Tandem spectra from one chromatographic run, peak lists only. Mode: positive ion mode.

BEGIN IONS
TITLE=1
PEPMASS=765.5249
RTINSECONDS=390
199.1818 25
251.0657 45
258.2057 18
281.0761 100
282.0767 20
299.0957 27
349.0707 17
375.2643 17
411.1548 16
417.1344 25
437.1893 16
492.2182 17
530.0758 16
534.6387 17
536.1491 19
618.6625 16
762.2871 16
765.5350 51
END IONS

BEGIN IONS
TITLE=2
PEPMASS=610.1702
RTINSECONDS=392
172.0533 6
177.0532 8
203.0347 12
217.0468 12
219.0661 27
220.0690 6
244.0608 23
272.0549 60
273.0608 42
274.0712 31
323.0910 16
338.1142 35
339.1181 27
349.1394 90
350.1450 38
607.3104 10
608.4084 7
610.1723 100
END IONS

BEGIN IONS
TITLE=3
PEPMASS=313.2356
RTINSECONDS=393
83.0200 4
106.0711 4
123.1156 4
129.0761 3
147.0191 4
189.0551 4
211.0836 5
215.0671 4
229.0849 17
230.0562 3
241.0866 4
247.8399 4
252.0966 3
271.0938 4
293.0628 3
302.9693 4
311.2116 4
313.2343 100
END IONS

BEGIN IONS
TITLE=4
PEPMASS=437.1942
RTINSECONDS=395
110.0856 11
157.0895 11
184.9208 12
199.1669 12
209.0752 23
229.0872 27
231.0800 16
251.0118 13
253.7953 12
259.1437 14
261.1418 14
321.2346 17
333.1171 14
338.0958 20
364.0805 12
396.1407 23
435.1714 13
437.1885 100
END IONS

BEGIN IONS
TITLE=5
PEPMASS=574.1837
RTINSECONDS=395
81.0299 29
125.0551 18
183.0939 8
243.1369 9
243.1715 27
251.0658 25
269.0784 9
313.2375 21
321.2319 8
327.1651 9
345.2404 65
346.1077 22
346.2456 28
349.1436 100
350.1486 11
359.1816 7
359.6603 7
382.6834 7
END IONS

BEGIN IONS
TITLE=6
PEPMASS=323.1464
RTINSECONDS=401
185.0586 4
213.0554 7
229.0805 4
239.0693 5
250.0865 5
252.0671 5
255.0623 4
266.0833 3
268.0573 10
281.0786 50
282.0811 9
294.0765 60
295.0805 15
297.1059 5
299.0859 7
309.0951 6
321.1502 6
323.1458 100
END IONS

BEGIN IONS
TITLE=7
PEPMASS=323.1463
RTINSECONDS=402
165.0710 4
213.0528 5
241.0514 6
255.0661 5
266.0783 6
280.0994 6
281.0788 30
282.0831 7
285.1079 7
290.0776 4
292.1043 4
294.0729 46
295.0804 15
297.1121 5
299.0908 5
309.0960 7
321.1454 5
323.1463 100
END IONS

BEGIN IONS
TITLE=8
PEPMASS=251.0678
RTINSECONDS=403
112.9553 10
113.0590 9
148.0800 10
179.0644 9
189.0486 5
195.0690 12
200.0583 10
213.0833 9
229.0806 7
236.0305 14
251.0704 100
END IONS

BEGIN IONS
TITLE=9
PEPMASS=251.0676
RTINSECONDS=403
83.0792 5
100.0791 3
107.0846 7
133.1041 2
139.1200 2
148.0002 4
159.0401 5
163.0279 4
181.0627 4
190.1585 4
195.1391 3
207.0503 3
215.1450 3
218.0710 5
228.0604 4
229.1061 4
251.0683 100
END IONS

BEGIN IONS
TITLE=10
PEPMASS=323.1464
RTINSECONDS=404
213.0564 4
225.0856 3
239.0710 9
241.0505 6
255.0572 4
268.0571 4
271.0941 4
280.0571 3
281.0788 48
282.0801 7
285.1055 3
294.0747 37
295.0795 5
297.1159 4
299.0827 10
309.0896 3
321.1477 5
323.1476 100
END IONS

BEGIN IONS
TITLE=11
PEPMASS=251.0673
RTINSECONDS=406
79.0573 3
84.9565 6
95.0832 8
146.9689 4
195.0675 7
215.0456 7
215.1399 10
224.0382 15
227.0560 8
233.1815 10
251.0688 100
END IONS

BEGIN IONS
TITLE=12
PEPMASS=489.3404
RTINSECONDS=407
135.0856 2
169.0465 1
189.0525 2
195.1747 1
199.0699 1
203.0690 1
218.0542 1
229.0877 4
251.0840 1
259.0951 19
260.0997 4
265.0835 2
272.0617 2
291.1590 2
353.2029 2
366.1267 1
487.3459 2
489.3405 100
END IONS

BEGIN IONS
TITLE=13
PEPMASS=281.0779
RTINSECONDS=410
125.1348 5
133.0633 25
134.0640 5
135.1206 5
149.9394 5
184.1021 6
199.1074 5
211.0743 4
226.0196 4
250.1440 5
258.0768 12
259.1497 6
262.7524 5
265.2161 5
266.1234 5
269.0642 5
272.0728 5
281.0783 100
END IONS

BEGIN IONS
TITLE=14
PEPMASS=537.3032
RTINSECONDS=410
169.0997 3
193.0873 3
199.0293 3
205.0443 3
259.0478 2
259.0919 5
279.0930 5
281.0796 51
299.0858 15
339.1392 4
367.1591 2
382.1199 3
443.4953 2
533.3748 3
534.3695 100
535.2012 3
535.3673 31
537.3037 63
END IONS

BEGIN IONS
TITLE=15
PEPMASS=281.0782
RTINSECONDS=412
81.0682 6
123.1158 7
133.0671 8
133.0787 8
139.0072 6
154.0767 6
168.9951 5
197.0725 3
202.8736 4
241.0767 5
243.1302 6
245.2277 7
247.0860 8
273.0409 7
279.0419 7
279.1168 7
279.1613 7
281.0820 100
END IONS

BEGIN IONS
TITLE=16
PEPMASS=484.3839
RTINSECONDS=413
83.0848 7
85.0992 11
89.0587 41
133.0861 30
192.0632 7
221.1346 8
229.0904 17
244.0639 7
259.0959 45
327.1643 8
327.2010 19
359.1777 8
371.1012 6
391.1026 6
467.2884 7
467.3582 100
468.3612 31
484.3854 52
END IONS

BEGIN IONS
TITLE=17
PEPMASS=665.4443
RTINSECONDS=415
145.0525 1
172.0630 1
172.1185 1
243.1680 2
253.0741 1
259.1006 2
295.1810 1
330.1180 2
334.1143 2
335.1880 2
345.2377 1
369.1713 1
416.1161 2
487.2674 1
504.7206 1
620.1868 1
629.2817 2
665.4445 100
END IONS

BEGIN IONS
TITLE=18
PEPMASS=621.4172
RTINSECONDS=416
82.9425 1
105.0661 1
109.8928 1
225.0766 2
229.0866 2
237.1074 1
273.0800 1
287.0754 1
293.1354 1
327.1556 1
350.1456 2
365.1881 1
391.1787 3
457.2540 2
505.0128 1
601.4927 1
618.4592 2
621.4156 100
END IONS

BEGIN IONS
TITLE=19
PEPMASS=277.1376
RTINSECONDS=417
83.0877 5
112.9889 6
131.0022 10
135.1174 6
147.0325 11
148.0347 4
149.0125 18
152.9493 4
156.0356 12
167.0181 4
191.0246 8
196.1095 12
223.1143 4
229.0862 5
238.0434 4
247.0676 5
259.0962 4
277.1372 100
END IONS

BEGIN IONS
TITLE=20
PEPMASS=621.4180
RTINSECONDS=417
203.1046 1
229.0917 1
259.0954 1
277.1236 2
281.0894 2
296.1255 1
324.1302 3
352.1138 2
363.2246 1
365.1588 1
391.1801 6
391.6725 5
537.3198 2
538.2996 1
566.3395 1
618.4890 1
619.2449 2
621.4194 100
END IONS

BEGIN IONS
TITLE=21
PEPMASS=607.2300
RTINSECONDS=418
85.0272 3
153.0914 3
253.1654 3
261.0641 3
281.0832 8
285.0464 3
345.2348 7
346.2420 13
347.2462 3
349.1416 100
350.0874 3
350.1447 27
377.1008 4
378.2744 4
381.1529 3
386.1068 5
491.1513 7
527.4190 3
END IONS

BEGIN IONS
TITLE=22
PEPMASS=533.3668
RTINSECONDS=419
109.0653 5
179.1388 6
182.0954 4
187.0780 5
201.0492 4
205.1551 7
229.0835 5
259.0951 9
275.0795 4
331.2670 14
333.1368 4
350.2831 7
387.2834 6
405.3052 16
460.0240 4
531.2587 6
531.3074 35
533.3670 100
END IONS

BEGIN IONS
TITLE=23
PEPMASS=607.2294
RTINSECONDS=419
125.0573 6
136.1232 5
249.0634 4
257.0428 4
281.0765 8
310.1036 4
340.1128 4
346.2527 7
349.1412 100
350.1443 18
371.1078 5
380.1111 6
386.1104 7
390.2123 4
393.1307 4
446.1978 4
491.1409 7
605.2888 7
END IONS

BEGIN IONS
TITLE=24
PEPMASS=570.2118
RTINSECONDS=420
133.0829 8
147.1170 10
243.1725 36
267.0521 13
280.0583 13
308.0900 10
310.1055 49
311.1130 10
313.2325 14
313.2771 58
314.2756 17
338.1015 45
339.1052 18
343.0534 9
345.2440 37
349.0428 9
553.3043 9
570.2152 100
END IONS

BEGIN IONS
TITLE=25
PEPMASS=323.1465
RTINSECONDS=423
161.1308 6
162.0210 4
183.0820 4
207.0794 5
213.0553 6
227.0665 5
239.0691 7
241.0487 7
255.0554 5
266.0799 6
271.0963 8
281.0785 42
282.0807 6
294.0732 10
297.1145 11
299.0870 9
321.1974 4
323.1454 100
END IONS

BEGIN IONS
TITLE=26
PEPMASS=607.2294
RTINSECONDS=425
81.0312 5
125.0560 5
229.0906 12
240.0680 4
245.1871 4
262.0814 4
262.1818 4
281.0822 7
345.2414 11
346.2424 7
349.1405 100
350.1452 30
352.1539 4
360.1851 4
360.6802 5
373.0817 7
386.1065 5
459.1275 4
END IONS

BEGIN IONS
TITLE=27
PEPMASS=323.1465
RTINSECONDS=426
123.0372 3
189.0620 4
213.0542 6
239.0638 4
241.0504 7
252.0693 3
255.0627 8
267.0645 4
271.0919 5
281.0779 46
282.0809 6
285.1097 11
290.0782 8
294.0728 6
297.1150 3
299.0896 7
321.1928 5
323.1477 100
END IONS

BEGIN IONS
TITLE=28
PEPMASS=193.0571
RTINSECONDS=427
134.0181 34
134.0558 15
135.0444 33
145.0080 18
149.0249 26
150.0231 13
150.9358 18
152.0331 17
152.0656 13
157.0837 12
160.9891 12
161.0364 100
165.0706 15
170.0381 59
171.0438 15
182.0531 15
183.0763 12
184.0703 12
END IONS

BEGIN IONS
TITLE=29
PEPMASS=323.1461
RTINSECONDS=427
110.9734 4
155.0858 5
183.0764 5
197.0566 4
219.0939 8
223.1092 4
239.0726 16
241.0473 9
255.0666 9
268.0514 5
281.0771 71
282.0840 7
285.1084 9
294.0727 12
295.0722 4
297.1135 5
299.0904 12
323.1478 100
END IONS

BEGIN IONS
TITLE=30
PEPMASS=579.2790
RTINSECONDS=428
251.0720 5
255.1142 3
259.0922 4
269.0673 4
307.1139 3
321.1466 4
321.2416 4
323.1487 7
341.1190 4
349.0668 4
349.1410 100
350.1427 25
351.1472 5
353.2702 25
354.2657 4
561.2603 6
577.3936 40
579.2855 52
END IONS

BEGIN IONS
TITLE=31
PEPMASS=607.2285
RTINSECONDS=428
107.0928 2
125.0559 5
231.0650 2
244.1749 4
245.1891 3
267.0357 2
272.0512 3
279.1480 3
281.0741 4
285.0439 3
323.1487 3
345.2482 7
346.2451 12
349.1407 100
350.1440 15
352.3154 4
387.1082 2
491.1413 3
END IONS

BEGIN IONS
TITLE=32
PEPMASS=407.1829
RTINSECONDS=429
121.0644 12
143.0837 6
155.0847 6
161.1338 5
216.0065 12
220.0668 8
228.9565 6
230.0585 5
306.0989 8
344.2704 5
369.1102 6
372.1147 6
385.1196 5
386.1788 5
405.1068 8
405.1696 6
405.1972 6
407.1853 100
END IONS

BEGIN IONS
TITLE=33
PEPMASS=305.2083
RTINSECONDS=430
89.0607 10
108.9931 6
139.0160 6
180.9984 7
200.0489 7
227.0633 6
229.0856 13
230.0519 7
257.0436 8
272.0658 10
274.0915 6
274.1688 9
275.0525 6
281.0765 31
285.0406 8
290.0787 12
291.0845 8
305.2097 100
END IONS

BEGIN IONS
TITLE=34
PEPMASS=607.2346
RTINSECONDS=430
113.0615 3
125.0544 7
137.0598 3
159.0302 3
278.8114 3
345.2356 8
346.2430 19
349.0898 3
349.1406 100
350.1394 14
350.9954 3
357.1280 3
386.1133 4
392.2005 3
434.8741 3
491.1537 4
579.2554 3
605.3859 3
END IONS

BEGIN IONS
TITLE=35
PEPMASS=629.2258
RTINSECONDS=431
140.0690 35
259.1013 20
279.0799 26
282.0898 31
305.2080 27
368.1703 21
403.1897 38
441.2001 38
454.1537 19
468.1748 24
481.1505 22
487.1169 19
541.2128 24
569.2003 92
570.2051 45
572.2113 26
627.3174 20
629.2200 100
END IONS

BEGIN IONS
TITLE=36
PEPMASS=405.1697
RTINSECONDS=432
81.0315 10
147.1160 7
217.0869 10
219.0633 30
245.0826 16
267.1554 7
282.1575 8
288.0829 8
334.1201 9
335.1204 25
375.0723 8
385.0858 9
385.1267 13
402.2835 10
403.1882 17
403.2432 8
403.2961 17
405.1735 100
END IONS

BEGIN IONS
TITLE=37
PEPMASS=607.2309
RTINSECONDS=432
81.0306 4
231.1054 3
243.1742 3
281.0770 8
282.0848 7
283.2286 5
335.2604 3
345.2414 11
346.2464 6
349.1400 100
350.1476 30
351.1641 4
353.2182 5
367.1348 3
377.0972 3
386.1131 5
395.1124 5
491.1349 4
END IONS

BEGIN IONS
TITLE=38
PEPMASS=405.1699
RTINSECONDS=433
157.0617 41
205.1945 49
219.0649 73
230.0933 49
235.1119 43
243.0649 51
245.0856 54
273.1422 42
285.0408 59
288.0747 48
335.1205 97
336.1225 37
348.0795 38
357.0690 45
365.2043 37
385.1274 83
403.1386 100
403.1796 50
END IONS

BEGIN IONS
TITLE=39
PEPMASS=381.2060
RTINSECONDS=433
145.1133 9
161.0580 12
187.0355 10
216.0341 9
229.0506 19
229.0873 20
257.0817 25
267.1350 9
271.0970 19
273.0670 10
275.0725 10
285.0418 10
294.9290 10
313.1417 100
314.1436 37
358.2175 10
371.1024 23
379.0691 20
END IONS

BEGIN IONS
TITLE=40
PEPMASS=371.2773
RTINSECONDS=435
215.1821 3
241.0381 4
242.0486 6
257.0703 3
268.0646 4
284.0538 4
286.0709 17
287.0792 8
297.0624 6
298.0676 3
312.0867 12
313.0902 4
323.0616 3
327.1532 4
340.1202 14
341.1108 3
355.1418 4
371.2780 100
END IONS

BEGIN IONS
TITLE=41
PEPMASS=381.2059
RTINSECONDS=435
159.1169 5
183.0773 6
205.0783 5
215.0330 6
229.0504 6
229.0861 16
243.1003 6
257.0772 11
259.0883 6
266.0675 6
271.0901 10
272.1022 6
275.0744 10
313.1443 100
314.1469 11
345.0296 5
371.1016 14
379.1825 6
END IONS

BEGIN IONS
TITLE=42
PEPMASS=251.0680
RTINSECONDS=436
83.0837 5
122.9968 4
123.0402 10
125.0838 2
137.1359 3
177.0583 5
184.0685 5
189.0370 5
193.0799 3
209.2378 4
227.1299 4
229.0752 5
230.0930 4
233.1234 3
235.1674 5
251.0680 100
END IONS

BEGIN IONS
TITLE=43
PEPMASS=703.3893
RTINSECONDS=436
201.0082 3
211.0899 4
219.0229 3
220.8823 4
270.1385 4
369.1880 4
375.2278 4
408.3063 4
442.1207 4
457.7474 4
474.2198 4
485.1820 3
497.2222 4
541.3327 13
644.1998 5
700.3857 4
701.3752 4
703.3915 100
END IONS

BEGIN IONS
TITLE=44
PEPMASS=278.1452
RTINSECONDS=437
98.9751 3
105.0210 3
109.0338 3
119.0833 3
127.0407 3
131.0008 20
138.0199 3
147.0294 17
149.0124 6
156.0376 26
158.9968 8
165.0426 4
209.0379 4
233.0289 5
265.1486 4
266.0733 7
274.0740 3
278.1460 100
END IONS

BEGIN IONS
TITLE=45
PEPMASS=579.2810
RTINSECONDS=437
81.0716 5
147.0510 4
183.1054 4
232.0492 4
251.0640 6
263.2404 5
287.0284 4
287.2054 4
317.0041 4
341.0511 6
349.1416 100
350.1437 18
353.2695 27
354.2646 8
561.2791 5
577.1904 5
577.3992 6
579.2849 59
END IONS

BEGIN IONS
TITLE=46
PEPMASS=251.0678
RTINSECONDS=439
113.0946 5
121.0625 9
123.0397 6
125.0552 5
139.0240 5
146.0714 5
168.9369 5
190.9473 4
191.1574 5
191.1758 5
203.0623 5
209.9240 5
222.0519 4
229.0751 4
232.0640 6
241.0533 9
249.1887 4
251.0667 100
END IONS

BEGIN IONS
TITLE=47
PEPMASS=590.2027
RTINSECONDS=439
123.0428 3
242.0449 3
267.0564 5
268.0538 6
280.0589 3
284.0493 4
294.0713 3
308.0928 5
310.0713 4
310.1021 11
324.1239 49
325.1280 9
338.1003 10
345.2416 3
349.1440 8
514.1296 3
544.1606 5
590.2013 100
END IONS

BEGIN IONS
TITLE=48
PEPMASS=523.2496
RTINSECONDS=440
89.0597 5
125.0025 6
125.0147 7
184.0737 17
185.0769 6
191.1436 5
207.0982 6
214.0594 6
229.0853 10
257.0587 5
265.0820 21
266.0892 6
267.0998 18
281.0817 15
282.0894 6
371.2408 6
467.1193 6
523.2515 100
END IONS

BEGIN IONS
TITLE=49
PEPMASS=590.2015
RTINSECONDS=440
131.0473 6
183.1003 7
243.1712 7
265.0810 12
267.1203 12
269.0660 10
271.1659 8
294.0779 10
310.0971 10
324.1190 42
325.1305 15
331.2212 7
345.2382 10
349.1365 37
371.0971 9
372.0977 8
476.1610 9
590.2019 100
END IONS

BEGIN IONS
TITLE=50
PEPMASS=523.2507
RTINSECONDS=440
110.0327 7
139.1149 5
184.0744 26
198.0499 5
265.0834 23
273.1349 5
281.0793 16
283.2304 5
293.2020 5
294.0767 5
306.1040 6
333.1419 4
399.6516 5
409.2823 5
410.1178 5
411.1202 6
520.4283 5
523.2540 100
END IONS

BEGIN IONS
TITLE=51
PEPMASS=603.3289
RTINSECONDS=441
81.0310 7
125.0572 7
181.0836 5
225.0452 5
229.0881 6
243.1709 21
244.0726 6
259.0960 6
281.0775 10
317.1609 4
331.0484 8
345.2401 41
346.2456 5
349.1434 100
350.1462 10
375.0813 5
375.2058 6
440.1298 4
END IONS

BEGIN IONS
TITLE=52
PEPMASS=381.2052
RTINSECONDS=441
157.0313 9
169.0084 9
175.0370 8
215.0277 16
227.0737 9
229.0868 20
257.0746 8
258.0803 10
271.1009 12
285.0372 9
303.0507 13
313.1465 100
314.1432 9
343.0449 10
361.0655 8
371.1094 24
379.2169 9
381.2040 8
END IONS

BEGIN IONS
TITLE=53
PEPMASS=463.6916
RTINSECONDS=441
84.0413 46
97.0674 31
120.0949 20
130.0484 58
148.0039 21
170.0275 19
209.0747 18
213.0540 27
230.0752 18
252.1013 32
258.1468 19
259.1017 42
274.0599 18
285.0281 19
407.3304 19
459.2225 59
461.3337 33
463.6870 100
END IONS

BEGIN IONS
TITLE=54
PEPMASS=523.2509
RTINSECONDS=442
157.0945 7
184.0703 30
187.0374 7
210.0844 9
251.0690 9
259.1009 8
263.1627 10
265.0838 31
269.0738 6
281.0820 16
282.0813 12
299.0854 7
299.1635 10
323.1521 7
356.0787 7
412.9649 6
482.9866 6
523.2570 100
END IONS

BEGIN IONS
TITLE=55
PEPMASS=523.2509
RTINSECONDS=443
184.0721 27
199.0368 7
229.0843 11
241.0807 7
241.1422 7
251.0681 11
257.0692 6
265.0821 40
266.0778 11
267.0968 14
267.1266 8
281.0757 46
285.1080 8
293.2126 9
297.0974 10
340.1544 7
416.6752 9
523.2485 100
END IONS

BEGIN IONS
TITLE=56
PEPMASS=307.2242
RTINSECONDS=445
111.0451 11
133.0894 14
151.0957 16
155.0237 11
155.9706 13
177.0497 13
199.0090 13
219.0770 15
247.0838 14
258.8617 12
265.0910 16
266.0691 32
267.1009 18
269.0834 14
275.0541 15
301.0845 14
303.0706 18
307.2263 100
END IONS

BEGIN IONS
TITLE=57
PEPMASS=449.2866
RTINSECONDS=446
121.1042 3
159.1178 4
165.1332 4
193.0828 4
199.0932 4
205.0462 4
247.1704 4
255.1953 3
262.1245 3
280.1958 3
313.0222 3
335.1759 3
411.1078 5
429.1105 7
429.3317 3
440.1181 4
447.2686 4
449.2889 100
END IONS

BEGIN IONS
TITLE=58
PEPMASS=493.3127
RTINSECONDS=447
171.0597 5
227.0955 5
229.0834 6
251.0654 16
259.0930 10
261.1116 7
265.0839 37
267.0932 13
269.2138 5
303.0513 6
347.2599 5
371.1055 12
386.1151 7
386.7974 5
393.1178 5
430.7926 5
441.7340 5
493.3157 100
END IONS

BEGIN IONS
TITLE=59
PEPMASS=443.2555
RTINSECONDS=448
79.0500 8
83.0821 9
96.0878 10
99.0819 8
153.0664 9
155.0109 34
183.0405 100
184.0485 14
231.0951 15
257.1619 10
262.2198 8
313.1503 10
327.1003 10
403.1866 14
419.1829 11
441.1288 11
441.2560 13
443.2611 9
END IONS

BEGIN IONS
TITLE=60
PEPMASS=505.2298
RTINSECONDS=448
170.9780 56
198.9677 9
213.0566 7
229.0521 7
234.9904 8
245.0185 7
251.0666 50
259.0941 20
281.0795 67
282.0479 8
287.0752 7
390.1439 7
459.1887 10
502.3474 12
503.2151 11
503.2576 8
503.3589 78
505.2306 100
END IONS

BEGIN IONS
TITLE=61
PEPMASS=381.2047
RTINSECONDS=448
131.0471 8
151.1432 6
201.0533 11
215.0692 10
228.0454 6
229.0485 16
229.0809 12
240.0904 7
244.0686 6
245.0784 6
257.0813 46
266.0732 9
271.0936 26
313.0992 10
313.1438 100
314.1407 24
371.0996 10
379.1693 6
END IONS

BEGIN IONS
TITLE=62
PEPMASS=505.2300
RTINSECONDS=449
121.1011 10
124.9342 11
168.9541 10
170.9791 37
181.0801 10
227.0152 9
245.0162 27
251.0694 41
259.0917 13
263.0322 14
268.2986 9
281.0799 100
459.1904 11
459.7557 10
491.2352 9
503.2093 9
503.3573 58
505.2316 94
END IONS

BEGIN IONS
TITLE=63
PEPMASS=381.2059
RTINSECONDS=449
137.0672 12
195.0976 11
204.0081 12
207.1039 11
215.0693 11
217.1178 14
229.0804 23
257.0811 61
258.0841 12
259.0948 32
271.0910 23
309.1604 10
313.1462 100
314.1503 27
325.1129 10
339.0264 12
371.1001 18
379.2185 14
END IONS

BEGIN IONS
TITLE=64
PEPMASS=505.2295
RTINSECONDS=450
147.1182 13
170.9791 18
186.0673 9
227.0042 11
229.0829 11
243.1061 8
245.0117 13
251.0690 67
252.0751 12
259.0960 31
260.0950 9
265.0642 11
268.2954 11
281.0767 76
321.1742 15
375.1660 8
503.3563 22
505.2265 100
END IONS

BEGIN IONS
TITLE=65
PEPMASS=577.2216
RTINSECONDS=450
81.0306 8
125.0546 4
189.0346 7
213.0867 4
217.1983 4
243.1639 4
276.1077 4
321.1421 10
321.2349 5
322.1595 6
345.2408 12
346.2492 9
349.1407 100
350.1445 21
411.7456 5
449.0309 5
505.2768 4
575.3156 4
END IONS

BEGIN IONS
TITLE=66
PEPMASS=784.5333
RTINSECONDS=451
120.0853 12
185.1299 21
199.1780 15
225.1922 15
227.1758 24
228.1739 11
233.1663 24
261.1576 18
298.2104 22
332.2035 13
335.2561 11
340.2575 12
374.2385 11
417.2824 13
442.3080 13
513.3321 12
756.5408 13
784.5314 100
END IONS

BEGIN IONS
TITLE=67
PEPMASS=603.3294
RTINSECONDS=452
81.0336 6
125.0563 12
134.0689 8
243.1745 13
265.2488 6
281.0794 15
345.2410 37
346.2423 24
349.1397 100
350.1478 7
375.2113 6
379.0735 10
379.2826 8
491.1407 9
492.1485 6
600.4389 7
601.1358 7
601.4193 6
END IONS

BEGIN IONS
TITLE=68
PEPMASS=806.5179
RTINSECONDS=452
207.1722 6
325.2129 5
334.2477 5
378.2181 5
437.1750 4
481.3179 6
483.2434 14
484.2187 5
495.2659 6
591.3276 4
623.3848 5
665.1185 5
665.4373 7
672.0253 5
672.4024 6
778.5139 10
779.5920 6
806.5170 100
END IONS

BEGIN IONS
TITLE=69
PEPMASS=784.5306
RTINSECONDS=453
107.0848 25
200.1837 20
261.1619 36
273.1641 14
298.2129 52
301.2283 14
328.1177 14
332.1946 17
379.1929 15
402.1324 15
411.2902 15
456.1673 16
508.0934 15
545.2094 17
624.1954 14
663.2222 20
781.5131 14
784.5325 100
END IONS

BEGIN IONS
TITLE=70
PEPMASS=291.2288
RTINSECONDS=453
124.0361 6
133.0415 6
137.0251 5
147.0414 7
175.0341 7
176.0446 8
187.0353 7
211.0764 7
213.0663 7
227.0331 6
230.0991 10
251.0701 100
252.0739 13
258.8654 6
273.0737 7
286.0369 6
289.1020 6
291.2284 60
END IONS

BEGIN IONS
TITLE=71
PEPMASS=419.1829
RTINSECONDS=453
99.0435 10
185.0582 12
199.0800 9
229.0856 24
237.1017 9
248.0557 9
253.0607 12
265.0630 9
272.0827 10
285.0035 9
296.8433 11
299.0851 12
360.0385 9
371.2147 12
383.1632 10
386.0741 10
389.0833 12
419.1822 100
END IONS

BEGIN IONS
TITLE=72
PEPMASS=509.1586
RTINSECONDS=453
178.0267 3
185.1360 3
231.0670 6
232.1220 6
251.0681 41
265.0861 4
269.0826 5
280.1275 3
281.0795 100
281.1490 3
282.0805 15
299.0913 14
354.9744 3
363.2037 3
394.4401 3
506.4404 7
507.2709 5
507.3188 4
END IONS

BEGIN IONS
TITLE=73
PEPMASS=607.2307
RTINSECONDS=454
128.0642 3
163.1499 4
221.1093 3
243.1710 4
280.1336 5
281.0814 5
324.1268 4
345.2435 12
346.2462 7
349.1415 100
350.1433 30
351.1491 7
379.2886 8
386.1045 3
474.3275 4
491.1624 6
605.2466 8
605.3001 26
END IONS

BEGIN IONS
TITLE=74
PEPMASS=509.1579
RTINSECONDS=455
184.9568 3
223.0816 3
229.0834 4
251.0695 46
252.0714 9
253.0998 4
265.0916 3
269.0776 10
272.0670 3
281.0788 100
282.0822 14
285.0409 3
299.0893 22
313.2664 3
369.1075 4
386.1006 4
486.5418 3
507.2922 5
END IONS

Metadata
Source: Citrus sinensis
Mass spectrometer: maXis 4G
Preparation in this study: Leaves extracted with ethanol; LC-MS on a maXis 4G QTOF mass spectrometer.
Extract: ethanol
Material: leaf
Method: maXis 4G LC-MS
Data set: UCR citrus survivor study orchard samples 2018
